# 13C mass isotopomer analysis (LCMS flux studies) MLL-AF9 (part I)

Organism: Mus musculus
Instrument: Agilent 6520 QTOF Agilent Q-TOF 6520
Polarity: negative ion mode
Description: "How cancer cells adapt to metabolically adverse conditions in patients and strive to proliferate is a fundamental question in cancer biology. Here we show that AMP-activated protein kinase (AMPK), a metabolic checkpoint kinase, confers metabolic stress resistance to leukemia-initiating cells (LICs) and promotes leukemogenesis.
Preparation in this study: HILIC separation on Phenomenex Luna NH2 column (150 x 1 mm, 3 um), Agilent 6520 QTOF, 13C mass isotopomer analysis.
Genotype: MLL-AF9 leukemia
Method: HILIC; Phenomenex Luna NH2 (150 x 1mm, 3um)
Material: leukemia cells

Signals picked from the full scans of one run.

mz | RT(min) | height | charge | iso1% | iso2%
289.060 | 9.95 | 1.3e3 | - | - | -
346.091 | 9.97 | 1.4e3 | - | - | -
210.994 | 9.97 | 1.1e3 | - | - | -
273.131 | 9.97 | 1.1e3 | - | - | -
171.139 | 10.00 | 1.5e3 | - | - | -
155.063 | 10.02 | 1.7e3 | - | - | -
162.041 | 10.02 | 1.5e3 | - | - | -
146.053 | 10.02 | 1.2e3 | - | - | -
395.274 | 10.02 | 1.1e3 | - | - | -
837.546 | 10.03 | 1.9e3 | - | - | -
822.606 | 10.03 | 1.5e3 | 1 | 74 | -
724.516 | 10.05 | 2.3e3 | - | - | -
406.155 | 10.05 | 1.7e3 | - | - | -
465.144 | 10.10 | 3.1e3 | - | - | -
317.093 | 10.10 | 2.1e3 | - | - | -
372.132 | 10.10 | 1.8e3 | - | - | -
195.033 | 10.10 | 1.5e3 | - | - | -
820.628 | 10.10 | 1.2e3 | - | - | -
173.056 | 10.12 | 3.6e3 | - | - | -
331.103 | 10.12 | 3.5e3 | - | - | -
332.073 | 10.12 | 2.3e3 | - | - | -
573.484 | 10.12 | 1.2e3 | - | - | -
330.082 | 10.13 | 2.5e3 | - | - | -
155.057 | 10.13 | 1.6e3 | - | - | -
389.121 | 10.17 | 1.9e3 | - | - | -
645.450 | 10.17 | 1.8e3 | - | - | -
140.011 | 10.17 | 1.6e3 | - | - | -
171.137 | 10.17 | 1.5e3 | - | - | -
372.137 | 10.17 | 1.5e3 | - | - | -
215.048 | 10.18 | 2.6e3 | - | - | -
272.005 | 10.18 | 1.5e3 | - | - | -
289.061 | 10.20 | 1.7e3 | - | - | -
194.040 | 10.20 | 1.7e3 | - | - | -
445.222 | 10.22 | 1.4e3 | - | - | -
304.067 | 10.23 | 1.3e3 | - | - | -
517.267 | 10.23 | 1.1e3 | - | - | -
330.082 | 10.27 | 2.3e3 | - | - | -
812.535 | 10.28 | 2.3e3 | 1 | 28 | -
390.127 | 10.28 | 1.8e3 | - | - | -
136.033 | 10.28 | 1.2e3 | - | - | -
